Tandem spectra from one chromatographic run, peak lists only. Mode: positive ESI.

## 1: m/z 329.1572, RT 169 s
329.1616 | 999; 183.0650 | 319;
255.1243 | 279; 207.1264 | 217;
267.1615 | 170; 137.0583 | 103;
123.1181 | 91; 123.0427 | 77;
197.0808 | 76; 124.0882 | 73;
165.1150 | 64; 181.0857 | 63;
197.1167 | 57; 139.0748 | 55;
241.1675 | 51; 165.0543 | 51;
130.1199 | 48; 95.0478 | 45

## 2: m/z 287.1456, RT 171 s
287.1458 | 999; 90.9771 | 587;
220.9345 | 210; 197.1175 | 60;
158.9650 | 30; 124.0880 | 26

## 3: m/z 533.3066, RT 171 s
102.0917 | 999; 533.3062 | 487;
123.1186 | 146; 103.0957 | 42

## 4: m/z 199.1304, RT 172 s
128.9507 | 999; 199.1303 | 669;
146.9612 | 634; 158.9612 | 380;
135.9453 | 327; 125.0026 | 253;
153.9555 | 206; 100.0760 | 204;
176.9742 | 204; 88.9697 | 187;
158.0030 | 128; 125.9626 | 122;
106.9924 | 115; 140.0468 | 112;
114.9729 | 90; 176.0159 | 88;
107.9517 | 80; 194.9469 | 78;
95.0504 | 77; 123.0816 | 68;
121.1025 | 66; 90.9490 | 63;
139.1131 | 62; 83.0865 | 60;
109.1027 | 59; 155.0710 | 43;
111.0810 | 40

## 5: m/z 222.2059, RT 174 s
200.9720 | 999; 155.9746 | 877;
177.9562 | 662; 159.9688 | 657;
141.9584 | 596; 113.9639 | 575;
165.0547 | 439; 156.9823 | 433;
119.0493 | 362; 178.1249 | 308;
93.0712 | 257; 137.9653 | 236;
174.9954 | 212; 163.0408 | 196;
131.9757 | 196; 107.0867 | 178;
91.0554 | 103; 121.0657 | 103;
89.0606 | 94; 121.1022 | 94;
123.0814 | 90; 176.9825 | 85;
199.9987 | 78; 132.9596 | 75;
163.0763 | 75; 182.9633 | 74;
165.0920 | 71; 123.1177 | 67;
135.0453 | 66; 165.1293 | 64;
95.0866 | 62; 159.9479 | 61;
149.0976 | 55; 79.0553 | 52;
107.0507 | 49; 125.0961 | 45

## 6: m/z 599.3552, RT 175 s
102.0917 | 999; 599.3516 | 455;
298.1645 | 373; 202.1096 | 166;
81.0709 | 139; 123.1179 | 65;
216.1249 | 52; 84.0817 | 51;
364.9389 | 45; 299.1702 | 42

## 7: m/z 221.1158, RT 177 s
90.9770 | 999; 221.1145 | 675;
178.1224 | 249; 175.0276 | 240;
119.0507 | 236; 163.0768 | 119;
163.0408 | 119; 199.9994 | 114;
135.0448 | 66; 89.0608 | 51;
91.0552 | 49; 174.9864 | 48;
198.0026 | 47; 193.0398 | 42

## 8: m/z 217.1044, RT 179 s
217.1047 | 999; 194.9435 | 275;
155.0721 | 227; 173.0804 | 207;
111.0442 | 123; 172.9546 | 116;
181.1247 | 111; 121.1024 | 33;
123.1183 | 30; 129.0558 | 30;
80.9490 | 28; 190.9648 | 27;
182.1277 | 26; 88.0767 | 26;
155.1086 | 26; 87.0451 | 24;
200.2018 | 24; 198.1878 | 23;
83.0503 | 23; 199.0974 | 21;
115.0404 | 21; 199.1344 | 21;
212.9548 | 20; 164.1133 | 19;
154.9428 | 19; 101.0608 | 18;
141.0927 | 17

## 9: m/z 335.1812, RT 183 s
149.0721 | 999; 90.9779 | 426;
113.0603 | 316; 123.1179 | 314;
103.0915 | 289

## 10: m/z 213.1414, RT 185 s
213.1415 | 999; 145.0426 | 254;
129.0478 | 199; 195.1342 | 142;
88.0771 | 109; 197.1140 | 102;
176.9409 | 79; 84.9609 | 77;
95.0868 | 69; 131.0284 | 64;
83.0227 | 59; 179.1018 | 37;
133.1021 | 37; 121.1025 | 34;
83.0867 | 34; 204.9353 | 31;
115.0765 | 30; 97.0657 | 30;
151.1130 | 30; 116.0715 | 29;
194.9508 | 28; 195.1027 | 28;
100.1131 | 27; 107.0864 | 27;
83.0504 | 27; 109.1026 | 26;
81.0708 | 25; 158.9296 | 25;
85.0658 | 22; 123.0820 | 21;
111.0819 | 21; 91.0552 | 20;
149.9417 | 20; 125.0973 | 20;
109.0661 | 20; 191.0272 | 19

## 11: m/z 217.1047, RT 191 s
217.1044 | 999; 201.1117 | 420;
194.9433 | 240; 111.0442 | 207;
155.0701 | 155; 173.0807 | 141;
129.0562 | 132; 172.9545 | 116;
101.0611 | 113; 147.0662 | 53;
83.0503 | 38; 157.0280 | 29;
154.9429 | 28; 174.0839 | 25;
203.1449 | 24; 212.9556 | 23;
190.9663 | 22; 107.0868 | 22;
82.9459 | 21; 162.1881 | 20;
146.0035 | 19; 80.9487 | 19;
158.0317 | 18

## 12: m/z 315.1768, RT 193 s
315.1773 | 999; 149.0597 | 408;
105.0349 | 79; 150.0650 | 70;
79.0962 | 17

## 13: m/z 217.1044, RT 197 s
217.1044 | 999; 194.9431 | 239;
173.0813 | 157; 172.9548 | 118;
155.0723 | 107; 111.0455 | 85;
101.0610 | 34; 173.0969 | 20;
97.1023 | 19

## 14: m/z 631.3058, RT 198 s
260.1122 | 999; 373.1971 | 575;
631.3063 | 494; 202.1069 | 332;
123.1183 | 325; 125.0963 | 274;
203.0580 | 246; 81.0712 | 162;
326.2018 | 143; 374.2068 | 131;
261.1190 | 97; 89.0607 | 69;
107.0864 | 65; 123.1087 | 51;
102.0928 | 44; 99.0450 | 43

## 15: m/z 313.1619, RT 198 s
149.0595 | 999; 313.1624 | 477;
197.0811 | 139; 105.0347 | 120;
266.9137 | 78; 123.0429 | 65;
248.9035 | 54; 251.1671 | 43;
123.0812 | 41

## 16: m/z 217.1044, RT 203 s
217.1046 | 999; 194.9435 | 221;
173.0838 | 134; 172.9550 | 98;
155.0720 | 91; 80.9490 | 38;
190.9658 | 36; 157.0273 | 36;
176.1485 | 31; 111.0449 | 28;
173.0700 | 22; 87.0453 | 20

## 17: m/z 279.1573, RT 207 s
279.1561 | 999; 149.0252 | 965;
275.0843 | 271; 221.1182 | 215;
150.0283 | 70; 80.9490 | 67;
123.0816 | 61; 216.1438 | 59;
261.1483 | 57; 257.0724 | 57;
228.9183 | 55; 90.9773 | 51;
82.9464 | 50; 234.9637 | 50;
275.0565 | 45; 84.9610 | 44

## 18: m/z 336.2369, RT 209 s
149.0726 | 999; 95.0867 | 323;
90.9780 | 275; 156.1743 | 254;
99.0456 | 254

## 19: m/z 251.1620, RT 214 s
251.1617 | 999; 165.0906 | 267;
123.0819 | 244; 111.0816 | 130;
125.0972 | 106; 95.0866 | 105;
93.0710 | 84; 109.1021 | 82;
107.0866 | 80; 133.0665 | 80;
123.0435 | 79; 233.1571 | 78;
229.0761 | 75; 123.1183 | 71;
206.9798 | 65; 246.2046 | 63;
136.8844 | 59; 121.1019 | 59;
99.0822 | 56; 79.0551 | 55

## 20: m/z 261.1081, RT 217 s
90.9779 | 999; 149.0250 | 609;
237.9109 | 181; 175.0300 | 155;
205.1241 | 123; 148.0693 | 110;
83.0868 | 96

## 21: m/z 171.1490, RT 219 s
171.1518 | 999; 148.9792 | 799;
89.0725 | 651; 150.0163 | 244;
130.9684 | 215; 83.0871 | 146;
125.9629 | 139; 100.1138 | 104;
107.9521 | 101; 122.0210 | 98;
149.9406 | 95; 88.9541 | 81;
128.1437 | 80; 97.1029 | 76;
89.9414 | 69; 130.0630 | 64;
130.1608 | 49; 81.0714 | 41;
125.0975 | 37

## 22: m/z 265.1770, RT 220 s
265.1768 | 999; 207.1358 | 577;
124.1134 | 84; 123.0819 | 73;
209.1193 | 72; 161.1340 | 70;
95.0866 | 63; 107.0871 | 62;
146.0826 | 60; 145.1025 | 56;
109.0660 | 55; 165.9191 | 50;
105.9910 | 46; 147.1032 | 44;
101.9252 | 43

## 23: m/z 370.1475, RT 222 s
238.1045 | 999; 155.0314 | 726;
191.1046 | 613; 323.1470 | 368;
124.0886 | 257; 89.0610 | 121;
192.1108 | 78; 255.1236 | 76;
123.0433 | 66; 239.1112 | 65;
133.0869 | 60; 181.0853 | 56

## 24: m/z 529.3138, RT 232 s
529.3110 | 999; 429.2240 | 456;
260.1123 | 453; 123.1184 | 316;
382.2291 | 287; 220.0847 | 194;
389.1963 | 100; 430.2307 | 94;
342.1982 | 76; 140.0696 | 68;
89.0610 | 54; 84.0820 | 54;
81.0709 | 42

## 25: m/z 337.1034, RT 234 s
337.1031 | 999; 319.1565 | 110;
149.0725 | 89; 209.0661 | 60

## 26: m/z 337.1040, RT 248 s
337.1049 | 999; 155.0315 | 670;
291.1205 | 604; 149.0722 | 170;
140.0688 | 76; 95.0869 | 73;
150.0771 | 68; 335.0437 | 60;
236.7801 | 59; 330.0569 | 55;
119.0871 | 51

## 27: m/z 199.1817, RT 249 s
128.9508 | 999; 146.9613 | 738;
199.1805 | 484; 158.9635 | 436;
135.9453 | 365; 100.0761 | 282;
153.9557 | 212; 140.0468 | 167;
88.9690 | 157; 176.9719 | 154;
125.9610 | 153; 125.0028 | 143;
114.9731 | 118; 83.0868 | 88;
123.1182 | 83; 95.0869 | 80;
107.9518 | 77; 106.9929 | 62;
107.0868 | 46; 176.0150 | 41

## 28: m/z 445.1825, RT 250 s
133.0648 | 999; 119.0857 | 493;
147.0443 | 313; 151.0766 | 145;
129.0560 | 112; 106.0787 | 61;
149.0610 | 60; 107.0867 | 55;
83.0499 | 47

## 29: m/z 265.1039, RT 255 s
205.0869 | 999; 95.0865 | 990

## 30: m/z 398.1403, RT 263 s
351.1411 | 999; 398.1394 | 452;
213.0401 | 280; 352.1502 | 244;
129.0557 | 162; 147.0667 | 88;
111.0451 | 67; 101.0608 | 67;
85.1025 | 61; 150.8754 | 43;
189.0959 | 41

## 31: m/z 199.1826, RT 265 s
128.9508 | 999; 146.9612 | 710;
199.1813 | 422; 135.9453 | 377;
158.9616 | 373; 100.0760 | 308;
153.9558 | 273; 88.9689 | 191;
176.9742 | 163; 114.9731 | 123;
81.0711 | 121; 125.9625 | 120;
107.0869 | 111; 140.0483 | 100;
125.0042 | 99; 163.1504 | 98;
83.0869 | 93; 107.9518 | 82;
155.9766 | 80; 95.0869 | 78;
93.0711 | 74; 109.1021 | 63;
106.9932 | 41

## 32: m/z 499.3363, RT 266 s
130.1243 | 999; 499.3370 | 499;
123.1184 | 318; 90.9780 | 210;
140.0696 | 98; 84.0819 | 82;
226.9541 | 74; 158.9659 | 70;
81.0709 | 63; 90.0926 | 51;
108.9070 | 47; 424.5097 | 47;
131.1281 | 42

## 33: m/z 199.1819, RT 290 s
128.9508 | 999; 199.1837 | 799;
146.9613 | 754; 100.0761 | 558;
135.9470 | 374; 158.9637 | 310;
153.9561 | 250; 83.0868 | 209;
176.9745 | 189; 140.0484 | 163;
81.0712 | 129; 95.0868 | 118;
111.1183 | 118; 125.0037 | 101;
125.9623 | 71; 88.9695 | 69;
114.0560 | 67; 114.9729 | 66;
177.9574 | 57; 90.9491 | 56;
107.0868 | 56; 107.9518 | 53;
86.0609 | 52; 97.1022 | 52;
155.0709 | 50; 85.0661 | 50;
106.9929 | 48; 176.0146 | 43

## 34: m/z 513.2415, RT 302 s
297.1302 | 999; 513.2416 | 861;
466.2408 | 716; 419.2391 | 631;
241.0692 | 361; 101.0722 | 259;
467.2520 | 233; 363.1824 | 196;
119.0867 | 172; 420.2465 | 150;
311.1311 | 99; 344.1354 | 96;
89.0608 | 94; 298.1361 | 90;
141.0171 | 76; 263.1270 | 74;
197.0451 | 65; 403.2826 | 60;
123.0983 | 44

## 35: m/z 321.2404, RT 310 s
305.2112 | 999; 287.2044 | 339;
109.1025 | 255; 95.0869 | 249;
277.2207 | 237; 303.2342 | 214;
81.0707 | 144; 303.1989 | 139;
259.2079 | 138; 123.1183 | 102;
275.2021 | 93; 263.2026 | 87;
261.1873 | 84; 107.0864 | 81;
111.0815 | 80; 201.0925 | 76;
245.2272 | 75; 97.1023 | 72;
159.1186 | 72; 85.0662 | 72;
305.2474 | 70; 306.2169 | 67;
125.1061 | 66; 149.0250 | 66;
215.1803 | 66; 111.1177 | 66;
287.1741 | 66; 135.1183 | 63;
277.6972 | 61; 125.0975 | 61;
113.9386 | 58; 165.0911 | 57;
119.0868 | 57

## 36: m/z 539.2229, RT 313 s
199.0210 | 999; 539.2198 | 552;
323.1096 | 413; 321.1298 | 374;
492.2307 | 344; 370.1171 | 295;
89.0611 | 279; 368.1377 | 264;
133.0869 | 160; 445.2222 | 102;
109.0295 | 90; 493.2319 | 80;
140.0701 | 63; 89.0562 | 55;
177.1134 | 53; 324.1179 | 52;
326.2043 | 50; 107.0865 | 49;
137.8508 | 48

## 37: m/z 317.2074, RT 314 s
317.2072 | 999; 109.1027 | 50;
271.1698 | 48; 271.2074 | 47;
273.1880 | 47; 299.2032 | 45;
95.0867 | 27; 135.1178 | 24;
301.1851 | 24; 175.1127 | 23;
121.1022 | 20; 107.0863 | 19;
133.0663 | 18; 255.2132 | 17;
300.2021 | 17; 81.0708 | 16;
301.2186 | 16; 163.1130 | 15;
106.0875 | 15; 273.2228 | 15;
259.1732 | 15; 258.1699 | 14;
157.1042 | 14; 272.1771 | 13;
231.1766 | 13; 98.0991 | 13;
217.9041 | 12

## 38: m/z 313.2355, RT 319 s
313.2356 | 999; 149.0596 | 761;
95.0862 | 155; 105.0349 | 135;
109.1027 | 126; 269.1937 | 83;
83.0866 | 67; 98.9851 | 62;
91.0554 | 46; 123.1185 | 42;
81.0709 | 42; 133.1026 | 41;
277.2195 | 40; 187.1133 | 37;
268.3036 | 35; 279.2331 | 35

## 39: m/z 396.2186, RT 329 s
337.1820 | 999; 355.1925 | 806;
335.1666 | 365; 338.1852 | 329;
356.1956 | 215; 333.1508 | 84;
336.1768 | 81; 309.1501 | 73;
327.1617 | 72; 121.0651 | 71;
353.1832 | 65; 373.1895 | 62;
189.0084 | 54; 89.0611 | 53;
271.1579 | 45; 165.0934 | 43

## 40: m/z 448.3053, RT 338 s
201.1272 | 999; 375.2162 | 635;
319.1536 | 619; 145.0647 | 356;
301.1427 | 219; 376.2199 | 197;
273.1483 | 194; 257.1895 | 186;
202.1306 | 169; 320.1569 | 133;
283.1319 | 102; 329.2100 | 98;
357.2119 | 58; 302.1474 | 54;
203.1437 | 50; 146.0679 | 42;
258.1934 | 42

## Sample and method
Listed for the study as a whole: Homo sapiens, environmental samples
Instrument: Orbitrap (Q-Exactive)
Preparation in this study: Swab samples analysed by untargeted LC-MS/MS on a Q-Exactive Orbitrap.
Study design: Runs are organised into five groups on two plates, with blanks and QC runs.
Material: swab
MassIVE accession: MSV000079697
